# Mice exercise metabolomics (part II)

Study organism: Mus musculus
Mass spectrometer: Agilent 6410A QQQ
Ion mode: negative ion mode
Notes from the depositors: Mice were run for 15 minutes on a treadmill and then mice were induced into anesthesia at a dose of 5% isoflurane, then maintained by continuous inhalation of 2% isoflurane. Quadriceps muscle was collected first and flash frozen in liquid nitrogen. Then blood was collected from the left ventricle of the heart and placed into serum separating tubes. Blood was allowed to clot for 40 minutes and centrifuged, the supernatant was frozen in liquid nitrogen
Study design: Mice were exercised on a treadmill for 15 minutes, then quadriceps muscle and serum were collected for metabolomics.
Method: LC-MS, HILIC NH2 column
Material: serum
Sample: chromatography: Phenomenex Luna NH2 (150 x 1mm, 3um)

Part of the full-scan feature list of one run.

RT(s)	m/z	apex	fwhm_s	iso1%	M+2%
14	256.241	2.3e3	92	-	-
21	249.031	2.3e3	22	-	-
28	194.942	2.5e3	58	-	-
36	209.076	1.9e3	15	-	-
38	271.094	2.1e3	42	-	-
43	247.058	3.6e3	18	-	-
48	173.964	2.1e3	16	-	-
50	249.031	2.5e3	15	-	-
55	247.055	4.1e3	67	-	-
57	241.223	1.9e3	39	-	-
65	233.051	4.0e3	33	-	-
70	209.074	2.2e3	47	-	-
78	249.033	2.5e3	34	-	-
86	232.928	2.7e3	7	-	-
90	232.929	2.2e3	16	-	-
96	285.106	7.2e3	70	-	-
97	336.332	3.5e4	7	27	4
97	59.018	1.7e4	9	-	-
97	396.353	9.9e3	8	31	-
97	435.292	4.6e3	8	24	29
98	143.113	3.0e3	18	-	-
98	227.206	2.3e3	21	-	-
98	426.362	2.3e3	6	-	-
99	417.327	1.2e4	7	25	-
99	242.181	8.4e3	9	-	-
99	350.311	4.4e3	7	-	-
99	428.343	3.5e3	6	-	-
99	352.326	2.3e3	8	31	-
100	412.348	3.4e3	10	26	-
100	389.295	3.2e3	8	-	-
100	368.322	2.1e3	7	-	-
104	233.052	4.4e3	27	-	-
105	285.109	5.9e3	8	-	-
105	271.093	2.8e3	50	-	-
105	607.389	2.3e3	11	-	-
106	248.981	3.5e3	19	-	-
106	253.031	2.5e3	14	28	-
106	277.132	2.0e3	4	-	-
107	175.051	6.6e4	11	13	6
107	275.115	2.8e3	10	-	-
108	247.053	6.1e3	6	-	-
108	61.994	3.1e3	14	-	-
108	257.056	2.0e3	5	-	-
109	141.024	8.6e3	14	-	-
109	116.970	4.1e3	12	-	-
109	232.932	2.6e3	11	-	-
109	136.944	2.4e3	19	-	-
109	174.067	2.2e3	12	-	-
109	416.274	2.2e3	22	-	-
109	274.066	2.2e3	8	-	-
110	176.990	4.0e3	18	-	-
112	122.974	2.9e3	17	-	-
112	188.947	2.5e3	18	-	-
112	449.292	2.0e3	19	-	-
112	581.373	1.9e3	15	-	-
113	242.184	7.9e3	6	-	-
115	194.947	2.6e3	21	-	-
115	447.279	2.3e3	24	-	-
116	433.298	3.7e3	21	-	-
120	396.352	1.4e4	19	29	-
120	435.291	5.8e3	17	32	38
120	412.347	3.8e3	21	35	-
121	336.332	2.1e5	13	24	4
121	59.018	2.0e4	26	3	-
121	283.269	1.7e4	16	23	-
121	417.325	1.2e4	25	26	-
121	157.128	1.0e4	23	15	-
121	242.181	9.9e3	15	18	-
121	350.311	7.1e3	14	27	-
121	334.316	6.6e3	14	-	-
121	428.342	5.1e3	26	28	-
121	352.326	4.9e3	17	28	-
121	426.362	2.6e3	22	-	-
121	366.341	2.6e3	14	40	-
121	308.301	2.2e3	16	-	-
122	364.362	4.9e3	13	29	-
122	368.322	3.7e3	15	25	15
122	389.294	3.0e3	22	-	-
125	116.966	4.2e3	29	-	-
125	123.016	3.4e3	11	-	-
127	165.044	3.9e3	27	-	-
127	194.943	2.9e3	23	-	-
127	445.196	2.7e3	27	-	-
130	239.065	5.1e3	26	23	-
131	233.049	2.2e3	18	-	-
132	313.083	2.9e3	26	-	-
134	223.032	3.8e3	24	-	-
134	205.111	2.7e3	25	-	-
137	285.102	2.4e3	9	-	-
139	176.048	3.2e3	39	-	-
140	129.093	2.3e3	46	-	-
141	186.976	3.5e3	34	-	-
143	1040.039	2.9e3	261	-	-
143	431.228	2.3e3	8	-	-
143	1031.979	2.0e3	16	-	-
145	996.012	3.4e4	16	23	-
145	955.973	2.0e4	18	21	32
145	143.110	4.0e3	67	-	-
145	373.188	2.9e3	13	-	-
145	417.216	2.0e3	18	-	-
